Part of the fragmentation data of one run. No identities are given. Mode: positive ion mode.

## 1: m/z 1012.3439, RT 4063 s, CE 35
```
[532.2510, 5%]
[538.2419, 5%]
[566.1663, 12%]
[607.2251, 10%]
[641.2078, 9%]
[736.2681, 8%]
[770.3629, 7%]
[796.4012, 6%]
[808.3080, 27%]
[809.3142, 10%]
[865.4258, 18%]
[866.4008, 6%]
[883.3287, 100%]
[884.3590, 36%]
[937.3245, 23%]
[938.4427, 8%]
[994.3436, 13%]
[995.4653, 6%]
```

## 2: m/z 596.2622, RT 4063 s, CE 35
```
[314.1285, 3%]
[315.0712, 5%]
[390.1923, 4%]
[417.3746, 39%]
[435.2216, 10%]
[449.2728, 82%]
[467.3137, 18%]
[471.3210, 4%]
[489.2758, 11%]
[503.1388, 6%]
[520.1345, 4%]
[521.3102, 54%]
[528.2070, 4%]
[546.3476, 100%]
[563.4401, 77%]
[564.3571, 65%]
[577.3577, 11%]
[578.3187, 76%]
```

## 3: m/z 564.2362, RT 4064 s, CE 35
```
[306.0156, 5%]
[324.1263, 3%]
[401.3881, 3%]
[404.3024, 2%]
[419.3677, 4%]
[446.3267, 5%]
[447.3365, 4%]
[503.4063, 4%]
[504.2909, 4%]
[520.5518, 12%]
[521.3382, 100%]
[522.3220, 68%]
[547.6085, 3%]
[548.4402, 9%]
[556.9659, 2%]
```

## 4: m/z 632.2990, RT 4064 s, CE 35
```
[204.0739, 11%]
[295.1156, 77%]
[299.1793, 23%]
[300.2311, 15%]
[333.2039, 11%]
[356.3015, 46%]
[357.3039, 19%]
[382.2849, 100%]
[384.3049, 21%]
[400.3253, 30%]
[478.4073, 18%]
[485.3929, 91%]
[503.2548, 32%]
[556.9597, 12%]
[557.6042, 17%]
[600.5049, 14%]
[613.3359, 21%]
[614.2980, 23%]
```

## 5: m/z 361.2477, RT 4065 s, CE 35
```
[148.0074, 11%]
[159.9814, 10%]
[161.0190, 17%]
[162.0392, 62%]
[189.0141, 34%]
[193.1567, 9%]
[205.0405, 30%]
[206.0944, 55%]
[207.1674, 91%]
[219.0190, 10%]
[260.2911, 8%]
[272.2337, 11%]
[284.2118, 100%]
[298.2791, 14%]
[308.2659, 13%]
[325.3224, 15%]
[326.2885, 84%]
[343.3221, 86%]
```

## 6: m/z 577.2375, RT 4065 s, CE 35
```
[329.3087, 9%]
[401.3602, 8%]
[402.2919, 9%]
[405.1829, 6%]
[412.2838, 10%]
[430.2629, 21%]
[448.2360, 30%]
[496.3301, 12%]
[513.3367, 13%]
[514.2964, 21%]
[523.3300, 9%]
[524.3631, 15%]
[531.3145, 13%]
[541.2899, 33%]
[542.3911, 38%]
[558.7091, 19%]
[559.3702, 100%]
[560.4332, 32%]
```

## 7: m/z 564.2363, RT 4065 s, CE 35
```
[306.0982, 4%]
[324.1429, 2%]
[419.2918, 5%]
[437.2023, 2%]
[446.3212, 5%]
[447.4135, 3%]
[503.3309, 5%]
[504.4382, 3%]
[520.4579, 9%]
[521.3737, 100%]
[522.3517, 55%]
[547.4342, 3%]
[548.3602, 8%]
```

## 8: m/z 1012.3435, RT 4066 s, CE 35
```
[607.2748, 8%]
[608.3331, 8%]
[641.3940, 6%]
[642.2502, 7%]
[737.2908, 7%]
[797.4008, 9%]
[808.3995, 9%]
[809.4047, 24%]
[810.4335, 13%]
[866.4266, 12%]
[883.5079, 21%]
[884.3993, 100%]
[885.4238, 43%]
[937.7971, 6%]
[938.4054, 17%]
[939.4364, 11%]
[995.3828, 11%]
[996.4563, 7%]
```

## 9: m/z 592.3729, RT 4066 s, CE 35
```
[177.0327, 2%]
[312.3017, 2%]
[313.3271, 3%]
[345.3408, 3%]
[367.4350, 3%]
[384.4679, 2%]
[542.5279, 4%]
[560.4932, 100%]
[561.4810, 4%]
```

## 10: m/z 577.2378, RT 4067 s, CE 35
```
[329.2900, 8%]
[401.3165, 7%]
[402.3691, 8%]
[412.2341, 10%]
[429.2540, 5%]
[430.2492, 23%]
[448.2316, 29%]
[496.2847, 14%]
[513.5099, 11%]
[514.3477, 18%]
[523.3515, 8%]
[524.3481, 12%]
[531.3707, 12%]
[541.3818, 35%]
[542.2811, 35%]
[558.4037, 7%]
[559.3378, 100%]
[560.3930, 34%]
```

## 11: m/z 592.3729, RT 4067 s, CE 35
```
[177.0758, 2%]
[312.3147, 3%]
[345.3712, 3%]
[384.3489, 3%]
[542.5322, 5%]
[560.5020, 100%]
[561.5275, 3%]
[574.3295, 3%]
```

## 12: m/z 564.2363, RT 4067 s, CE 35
```
[306.1275, 5%]
[324.1391, 3%]
[401.4049, 4%]
[419.3331, 4%]
[446.3153, 6%]
[447.3006, 5%]
[490.1880, 3%]
[503.3195, 4%]
[504.4630, 3%]
[520.4723, 7%]
[521.4088, 100%]
[522.4507, 60%]
[548.3032, 16%]
[556.7342, 2%]
```

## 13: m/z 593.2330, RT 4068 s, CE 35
```
[176.9651, 3%]
[312.2417, 3%]
[313.3179, 3%]
[345.2784, 4%]
[384.4307, 4%]
[446.3402, 3%]
[448.2570, 3%]
[466.3861, 4%]
[482.2487, 3%]
[542.5266, 3%]
[547.3843, 3%]
[557.2883, 3%]
[558.3431, 3%]
[560.4827, 100%]
[561.4982, 40%]
[565.4476, 3%]
[575.2217, 17%]
[576.3138, 3%]
```

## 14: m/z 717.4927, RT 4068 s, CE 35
```
[284.1624, 3%]
[317.3924, 2%]
[326.3236, 11%]
[343.3066, 29%]
[357.3146, 2%]
[358.3847, 11%]
[375.3271, 100%]
[410.3871, 3%]
```

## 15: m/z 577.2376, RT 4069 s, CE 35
```
[363.2759, 6%]
[401.3395, 9%]
[402.3636, 8%]
[403.3795, 5%]
[412.1876, 9%]
[430.2576, 19%]
[448.1810, 35%]
[496.3295, 15%]
[513.2278, 11%]
[514.3353, 22%]
[523.3441, 9%]
[524.3467, 17%]
[531.3033, 14%]
[541.2946, 31%]
[542.2944, 35%]
[558.4164, 6%]
[559.3483, 100%]
[560.3278, 29%]
```

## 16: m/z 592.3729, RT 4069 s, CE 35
```
[312.3204, 2%]
[313.3852, 2%]
[345.3491, 3%]
[542.5218, 4%]
[560.4844, 100%]
[561.5699, 5%]
```

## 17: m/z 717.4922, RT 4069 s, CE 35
```
[284.2820, 3%]
[326.3738, 9%]
[343.3602, 28%]
[358.4404, 9%]
[375.3542, 100%]
[410.4164, 2%]
```

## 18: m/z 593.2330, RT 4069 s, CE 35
```
[176.9767, 2%]
[312.2815, 3%]
[313.3481, 3%]
[345.3661, 4%]
[384.4119, 3%]
[446.3668, 3%]
[447.2642, 4%]
[448.3063, 4%]
[466.4163, 5%]
[482.3455, 5%]
[530.3696, 3%]
[542.4468, 4%]
[557.3063, 3%]
[558.3220, 2%]
[560.5060, 100%]
[561.4760, 36%]
[575.1947, 17%]
[576.3799, 3%]
```

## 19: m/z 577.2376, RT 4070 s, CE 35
```
[402.2900, 8%]
[430.2488, 23%]
[431.2912, 9%]
[448.2510, 32%]
[496.3058, 12%]
[513.2402, 8%]
[514.2737, 24%]
[515.3408, 8%]
[523.3584, 9%]
[524.3238, 14%]
[531.2798, 18%]
[532.3259, 8%]
[541.3057, 29%]
[542.2939, 42%]
[543.3596, 12%]
[559.3192, 100%]
[560.3248, 67%]
[561.4158, 11%]
```

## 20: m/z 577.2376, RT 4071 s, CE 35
```
[402.2900, 9%]
[412.3129, 9%]
[430.2797, 20%]
[431.2863, 8%]
[448.2598, 29%]
[449.2914, 12%]
[496.3400, 12%]
[513.5712, 11%]
[514.3495, 19%]
[524.3285, 12%]
[531.2867, 14%]
[532.2964, 8%]
[541.2967, 27%]
[542.2808, 41%]
[543.3710, 10%]
[559.3264, 100%]
[560.3203, 66%]
[561.3427, 11%]
```

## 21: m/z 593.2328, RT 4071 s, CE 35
```
[313.3787, 4%]
[345.3040, 3%]
[367.3600, 3%]
[384.4268, 2%]
[446.1381, 2%]
[447.1854, 4%]
[448.2278, 3%]
[466.2473, 5%]
[482.3210, 6%]
[542.4667, 4%]
[547.4067, 3%]
[557.3733, 4%]
[558.2758, 3%]
[560.5046, 100%]
[561.5410, 39%]
[565.4272, 3%]
[575.2800, 16%]
[576.3960, 5%]
```

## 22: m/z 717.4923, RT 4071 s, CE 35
```
[284.2433, 3%]
[298.2505, 3%]
[326.2662, 9%]
[327.3534, 2%]
[343.3327, 29%]
[344.2896, 5%]
[357.2444, 2%]
[358.3019, 11%]
[375.3473, 100%]
[376.3818, 18%]
[685.5130, 2%]
```

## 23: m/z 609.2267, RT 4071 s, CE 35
```
[401.2828, 6%]
[417.1162, 5%]
[438.2287, 5%]
[465.2553, 5%]
[466.2195, 8%]
[480.2881, 6%]
[483.3110, 21%]
[535.7063, 4%]
[549.4811, 5%]
[556.3384, 5%]
[563.2967, 18%]
[564.3999, 4%]
[573.1765, 13%]
[574.3887, 5%]
[576.4415, 5%]
[581.2711, 13%]
[591.1807, 100%]
[592.2316, 12%]
```

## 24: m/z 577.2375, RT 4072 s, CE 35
```
[412.2572, 9%]
[429.3678, 8%]
[430.3148, 22%]
[431.2502, 8%]
[448.2363, 31%]
[449.2917, 9%]
[496.3126, 12%]
[514.3199, 21%]
[523.2619, 8%]
[524.3345, 13%]
[531.3018, 15%]
[532.3146, 10%]
[541.3418, 24%]
[542.3469, 39%]
[543.3633, 9%]
[559.2942, 100%]
[560.3298, 54%]
[561.2570, 10%]
```

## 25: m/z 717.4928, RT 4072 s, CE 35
```
[284.3334, 2%]
[298.2587, 3%]
[300.2530, 2%]
[326.2226, 8%]
[343.3345, 26%]
[344.3780, 5%]
[358.3325, 10%]
[375.3341, 100%]
[376.4557, 21%]
[685.5259, 2%]
```

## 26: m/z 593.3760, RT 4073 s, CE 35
```
[177.0013, 3%]
[313.3636, 3%]
[384.3766, 3%]
[446.2859, 3%]
[447.2053, 4%]
[448.2269, 3%]
[466.3002, 3%]
[482.2652, 6%]
[530.3851, 4%]
[542.4905, 3%]
[547.3784, 3%]
[557.2743, 4%]
[558.3729, 4%]
[560.5137, 100%]
[561.4858, 29%]
[565.4150, 4%]
[575.2911, 19%]
[576.4330, 3%]
```

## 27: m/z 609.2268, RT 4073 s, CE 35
```
[421.1995, 10%]
[466.3076, 8%]
[480.3647, 10%]
[483.1489, 22%]
[498.2204, 6%]
[528.3483, 9%]
[547.3554, 6%]
[549.4274, 6%]
[556.3204, 10%]
[563.2960, 19%]
[564.2889, 12%]
[573.3540, 10%]
[574.3112, 7%]
[576.3998, 6%]
[581.2817, 18%]
[590.3120, 12%]
[591.2916, 100%]
[592.2590, 13%]
```

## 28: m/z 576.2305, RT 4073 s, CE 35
```
[329.2552, 13%]
[384.2952, 13%]
[401.3675, 80%]
[405.3246, 28%]
[429.2487, 19%]
[431.2927, 28%]
[447.3699, 15%]
[457.3260, 14%]
[464.3026, 13%]
[477.2550, 27%]
[530.4088, 15%]
[539.2513, 20%]
[540.2985, 17%]
[547.3022, 79%]
[548.3175, 43%]
[557.2603, 80%]
[558.3225, 100%]
[559.3782, 13%]
```

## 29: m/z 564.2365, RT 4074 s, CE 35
```
[445.2747, 8%]
[489.2679, 4%]
[502.3611, 5%]
[520.3372, 100%]
[545.3056, 4%]
[546.3431, 3%]
```

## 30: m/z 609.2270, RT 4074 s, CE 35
```
[354.2546, 4%]
[401.2067, 6%]
[421.0906, 7%]
[480.1981, 15%]
[483.3240, 17%]
[498.2038, 6%]
[528.1507, 9%]
[547.4169, 5%]
[549.4255, 5%]
[556.2896, 8%]
[563.2579, 21%]
[564.3927, 9%]
[573.2234, 15%]
[574.1966, 7%]
[581.3593, 15%]
[590.5720, 16%]
[591.3107, 100%]
[592.4146, 16%]
```

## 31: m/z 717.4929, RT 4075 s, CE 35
```
[284.2681, 3%]
[298.2737, 3%]
[317.2236, 2%]
[326.3674, 8%]
[343.2971, 25%]
[344.3758, 4%]
[358.3579, 9%]
[375.3315, 100%]
[376.3574, 16%]
```

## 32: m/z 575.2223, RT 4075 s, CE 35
```
[399.2336, 5%]
[403.1717, 7%]
[429.3157, 10%]
[431.2612, 5%]
[439.2469, 5%]
[446.2359, 8%]
[447.2396, 7%]
[457.2981, 8%]
[464.2930, 24%]
[510.6849, 3%]
[512.3238, 6%]
[519.4852, 12%]
[529.2288, 15%]
[539.2509, 15%]
[540.2510, 5%]
[547.2864, 100%]
[557.2882, 100%]
[558.3389, 10%]
```

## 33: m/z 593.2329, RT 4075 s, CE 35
```
[294.1069, 10%]
[429.3054, 12%]
[446.3588, 14%]
[447.2365, 30%]
[448.2322, 15%]
[466.3237, 11%]
[482.2127, 29%]
[530.3062, 17%]
[540.1995, 9%]
[547.2881, 13%]
[549.3394, 9%]
[557.2426, 15%]
[558.2845, 16%]
[561.4329, 100%]
[562.5843, 27%]
[565.3445, 17%]
[575.3177, 80%]
[576.2646, 38%]
```

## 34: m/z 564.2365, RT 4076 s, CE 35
```
[423.1766, 2%]
[445.3632, 7%]
[489.2890, 4%]
[502.4193, 6%]
[520.3309, 100%]
[545.3459, 6%]
[546.3197, 4%]
```

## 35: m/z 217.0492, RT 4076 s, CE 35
```
[160.9947, 8%]
[173.1132, 15%]
[184.9890, 33%]
[189.0258, 21%]
[202.0837, 100%]
```

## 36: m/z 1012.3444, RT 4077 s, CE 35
```
[403.3425, 6%]
[475.3697, 7%]
[532.1774, 5%]
[550.2922, 8%]
[566.2119, 15%]
[607.2607, 14%]
[641.2770, 9%]
[695.4039, 6%]
[718.3503, 5%]
[736.3428, 10%]
[770.2407, 9%]
[790.3495, 4%]
[796.3184, 5%]
[808.2676, 36%]
[865.3995, 14%]
[883.4498, 100%]
[937.3688, 26%]
[994.3464, 22%]
```

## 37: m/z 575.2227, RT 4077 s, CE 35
```
[399.3273, 6%]
[403.0892, 8%]
[412.3055, 4%]
[429.2814, 7%]
[431.1997, 4%]
[446.4526, 8%]
[447.3126, 4%]
[457.2492, 10%]
[464.2153, 22%]
[501.2278, 4%]
[512.2438, 4%]
[519.3241, 9%]
[529.1833, 14%]
[539.2806, 20%]
[540.3207, 6%]
[547.3039, 100%]
[557.2949, 96%]
[558.3737, 6%]
```

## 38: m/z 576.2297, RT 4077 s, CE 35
```
[401.3071, 61%]
[405.1993, 23%]
[429.2573, 14%]
[430.4117, 13%]
[431.2616, 20%]
[447.2598, 12%]
[459.2584, 9%]
[464.2331, 13%]
[477.2197, 29%]
[529.2159, 10%]
[530.2735, 19%]
[539.2475, 11%]
[540.2971, 14%]
[547.3209, 73%]
[548.3080, 45%]
[557.3221, 73%]
[558.3204, 100%]
[559.2998, 15%]
```

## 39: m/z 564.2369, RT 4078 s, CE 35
```
[445.3604, 8%]
[489.3253, 5%]
[502.3149, 4%]
[520.3636, 100%]
[545.3863, 9%]
[546.3870, 5%]
```

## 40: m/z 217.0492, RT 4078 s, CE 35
```
[117.0278, 3%]
[161.0821, 7%]
[173.0884, 16%]
[184.9765, 40%]
[189.0943, 24%]
[202.0650, 100%]
[203.0953, 3%]
```

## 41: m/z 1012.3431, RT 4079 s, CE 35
```
[403.4008, 10%]
[475.3375, 8%]
[538.2711, 3%]
[550.2025, 11%]
[566.1578, 12%]
[589.2438, 3%]
[607.2990, 15%]
[641.3743, 10%]
[695.3834, 6%]
[718.3179, 5%]
[736.3640, 14%]
[770.2700, 7%]
[796.4429, 4%]
[808.2811, 33%]
[865.4244, 17%]
[883.3286, 100%]
[937.4344, 25%]
[994.4135, 15%]
```

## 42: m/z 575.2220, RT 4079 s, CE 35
```
[346.2169, 3%]
[399.2283, 3%]
[403.2432, 6%]
[429.2961, 10%]
[431.2527, 5%]
[446.4967, 6%]
[447.2542, 4%]
[457.3214, 10%]
[464.2305, 19%]
[512.3473, 5%]
[519.4239, 12%]
[529.1455, 12%]
[539.2849, 17%]
[540.3028, 5%]
[547.2744, 100%]
[556.7050, 9%]
[557.3279, 92%]
[558.3099, 11%]
```

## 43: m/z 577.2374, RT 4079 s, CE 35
```
[371.2056, 16%]
[403.3135, 9%]
[430.2548, 9%]
[431.2505, 17%]
[448.2993, 9%]
[449.2618, 26%]
[450.3287, 10%]
[497.3050, 10%]
[515.3103, 21%]
[519.4532, 11%]
[525.3035, 10%]
[532.2293, 16%]
[542.2395, 24%]
[543.3130, 41%]
[544.3807, 10%]
[560.3804, 100%]
[561.3450, 49%]
[562.3320, 10%]
```

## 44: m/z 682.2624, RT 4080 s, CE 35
```
[301.1656, 45%]
[390.0443, 71%]
[424.1588, 37%]
[459.3221, 38%]
[511.7869, 39%]
[534.2698, 77%]
[535.4815, 51%]
[552.4388, 27%]
[605.6375, 27%]
[606.7568, 33%]
[607.5300, 47%]
[618.0588, 31%]
[661.0467, 31%]
[662.7516, 34%]
[663.4359, 100%]
[664.3957, 63%]
[665.3657, 35%]
[666.1548, 27%]
```

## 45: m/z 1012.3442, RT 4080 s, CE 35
```
[403.3434, 11%]
[475.4876, 7%]
[538.3872, 6%]
[550.3643, 14%]
[566.2839, 16%]
[607.2499, 14%]
[641.2994, 11%]
[695.2742, 5%]
[718.3970, 6%]
[736.3538, 11%]
[770.3179, 9%]
[790.2749, 4%]
[796.4102, 7%]
[808.2883, 36%]
[865.4001, 25%]
[883.2977, 100%]
[937.4418, 33%]
[994.4094, 19%]
```

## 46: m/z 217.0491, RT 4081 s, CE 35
```
[161.0150, 6%]
[172.9575, 17%]
[184.9822, 42%]
[189.0845, 21%]
[202.0883, 100%]
```

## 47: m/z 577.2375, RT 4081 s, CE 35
```
[242.0318, 9%]
[371.1992, 15%]
[431.2618, 16%]
[448.4468, 8%]
[449.2695, 23%]
[450.3564, 10%]
[497.1438, 14%]
[514.3030, 8%]
[515.2757, 20%]
[519.4000, 8%]
[524.2874, 9%]
[525.3374, 13%]
[532.2383, 12%]
[542.2819, 25%]
[543.3102, 36%]
[560.3094, 100%]
[561.3054, 51%]
[562.3161, 12%]
```

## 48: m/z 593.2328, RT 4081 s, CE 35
```
[405.2391, 11%]
[429.2276, 14%]
[446.2833, 12%]
[447.2523, 35%]
[448.2250, 23%]
[464.2653, 12%]
[482.3565, 32%]
[512.2007, 15%]
[530.3388, 20%]
[540.2436, 14%]
[547.3448, 21%]
[557.3030, 17%]
[558.3068, 25%]
[561.4710, 32%]
[562.5185, 12%]
[565.3545, 20%]
[575.2700, 100%]
[576.3420, 52%]
```

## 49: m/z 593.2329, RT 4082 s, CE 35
```
[405.2719, 10%]
[423.1860, 14%]
[429.2725, 15%]
[446.3477, 16%]
[447.2574, 39%]
[448.2795, 13%]
[464.2650, 12%]
[466.3345, 9%]
[482.3419, 36%]
[530.2894, 16%]
[531.3549, 10%]
[547.2730, 14%]
[557.2802, 19%]
[558.3348, 20%]
[561.4632, 32%]
[565.3344, 16%]
[575.2911, 100%]
[576.3353, 43%]
```

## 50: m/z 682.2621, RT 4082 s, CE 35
```
[301.0967, 21%]
[390.2610, 43%]
[477.4011, 28%]
[532.6776, 32%]
[534.3858, 100%]
[535.3652, 26%]
[550.2067, 17%]
[573.6104, 27%]
[599.4401, 18%]
[607.2733, 25%]
[612.8356, 24%]
[621.8226, 18%]
[623.2530, 17%]
[636.6369, 19%]
[645.4628, 26%]
[646.4828, 27%]
[663.4839, 73%]
[664.3254, 33%]
```

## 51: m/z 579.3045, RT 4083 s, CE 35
```
[242.1553, 12%]
[371.1682, 31%]
[431.3273, 16%]
[433.3141, 11%]
[449.2693, 25%]
[450.3233, 16%]
[497.3339, 11%]
[515.3122, 20%]
[519.4761, 19%]
[525.3259, 13%]
[535.5136, 11%]
[542.3815, 22%]
[543.3416, 29%]
[544.3978, 19%]
[547.4337, 12%]
[560.3445, 100%]
[561.3317, 82%]
[562.3890, 23%]
```

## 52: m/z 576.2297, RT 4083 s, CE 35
```
[401.3180, 70%]
[405.1898, 23%]
[429.3478, 19%]
[431.2532, 25%]
[432.3474, 19%]
[447.2408, 13%]
[464.3027, 19%]
[465.4514, 13%]
[477.2035, 21%]
[529.1268, 18%]
[530.3068, 18%]
[539.3002, 22%]
[540.2974, 19%]
[547.2460, 90%]
[548.3336, 47%]
[557.2598, 92%]
[558.3114, 100%]
[559.2989, 14%]
```

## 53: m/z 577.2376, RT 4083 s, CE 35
```
[341.9955, 11%]
[371.1485, 24%]
[430.5132, 12%]
[431.3226, 18%]
[449.2928, 24%]
[450.3124, 12%]
[497.2360, 11%]
[514.3764, 12%]
[515.3232, 18%]
[519.4048, 15%]
[525.2804, 12%]
[532.3163, 14%]
[542.2620, 24%]
[543.3240, 39%]
[544.3846, 13%]
[560.3388, 100%]
[561.2853, 63%]
[562.4659, 16%]
```

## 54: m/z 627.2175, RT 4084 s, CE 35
```
[443.3127, 36%]
[452.3752, 8%]
[461.1766, 17%]
[488.0492, 10%]
[488.7662, 13%]
[536.3018, 35%]
[553.4425, 12%]
[563.3510, 16%]
[564.3976, 32%]
[567.4073, 20%]
[575.3492, 10%]
[580.3713, 7%]
[581.3470, 97%]
[592.3116, 35%]
[593.3641, 100%]
[594.5026, 9%]
[608.4536, 20%]
[609.3648, 67%]
```

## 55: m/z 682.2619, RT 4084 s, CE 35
```
[390.0780, 22%]
[401.1938, 12%]
[477.4233, 15%]
[480.0568, 12%]
[489.2925, 14%]
[532.1569, 15%]
[533.6816, 35%]
[534.3850, 79%]
[535.3814, 58%]
[552.4732, 12%]
[556.4282, 13%]
[591.3023, 12%]
[599.8106, 14%]
[635.3271, 12%]
[651.1046, 25%]
[663.4937, 89%]
[664.3920, 100%]
[665.2839, 14%]
```

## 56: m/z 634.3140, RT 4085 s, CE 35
```
[209.0888, 11%]
[274.1780, 9%]
[295.1617, 8%]
[313.1980, 8%]
[359.2245, 88%]
[383.2555, 5%]
[385.2292, 10%]
[401.7429, 13%]
[402.3878, 18%]
[486.2831, 9%]
[487.3590, 8%]
[488.4168, 17%]
[505.2419, 100%]
[559.3942, 15%]
[615.4161, 14%]
[616.3433, 11%]
[617.4060, 6%]
[625.0660, 5%]
```

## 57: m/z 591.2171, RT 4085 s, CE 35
```
[292.0937, 20%]
[310.1909, 12%]
[375.0408, 12%]
[403.1920, 41%]
[404.2499, 14%]
[421.0782, 22%]
[427.3340, 9%]
[436.1910, 11%]
[445.1656, 84%]
[462.2761, 10%]
[517.8445, 8%]
[545.2388, 24%]
[547.3209, 14%]
[555.3996, 12%]
[556.3924, 20%]
[563.4011, 10%]
[573.2682, 100%]
[574.1898, 16%]
```

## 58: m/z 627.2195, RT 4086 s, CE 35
```
[443.2440, 91%]
[460.3753, 17%]
[461.0842, 67%]
[480.3896, 9%]
[488.8450, 44%]
[500.3019, 10%]
[536.3726, 42%]
[553.0333, 14%]
[563.3156, 15%]
[564.3733, 45%]
[567.3486, 26%]
[575.3203, 8%]
[581.3078, 100%]
[592.3079, 28%]
[593.4105, 83%]
[594.5098, 8%]
[608.4337, 28%]
[609.2985, 81%]
```

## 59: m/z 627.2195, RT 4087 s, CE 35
```
[443.1958, 100%]
[444.2224, 19%]
[461.0386, 88%]
[488.1436, 42%]
[488.9615, 65%]
[536.3427, 40%]
[537.4333, 12%]
[563.4617, 19%]
[564.2991, 35%]
[565.2963, 12%]
[567.2485, 16%]
[581.3173, 82%]
[582.3380, 33%]
[592.2266, 12%]
[593.4311, 83%]
[594.3922, 23%]
[609.3375, 71%]
[610.3716, 32%]
```

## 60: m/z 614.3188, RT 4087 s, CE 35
```
[369.1127, 12%]
[399.2648, 12%]
[452.5247, 16%]
[453.4575, 18%]
[459.4679, 13%]
[461.2526, 13%]
[467.4447, 19%]
[483.3935, 13%]
[523.6952, 14%]
[554.2993, 12%]
[564.3264, 12%]
[581.2678, 17%]
[582.2783, 100%]
[595.4330, 47%]
[596.4172, 87%]
[597.1866, 16%]
[605.2416, 40%]
[605.9481, 12%]
```

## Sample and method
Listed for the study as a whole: Petroselinum crispum, blank sample
MS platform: LTQ-FT (Thermo Fisher Scientific)
Run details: tissue: root; organism: Petroselinum crispum; cultivar: Paramount
Dataset: LC-MS analysis of parsley
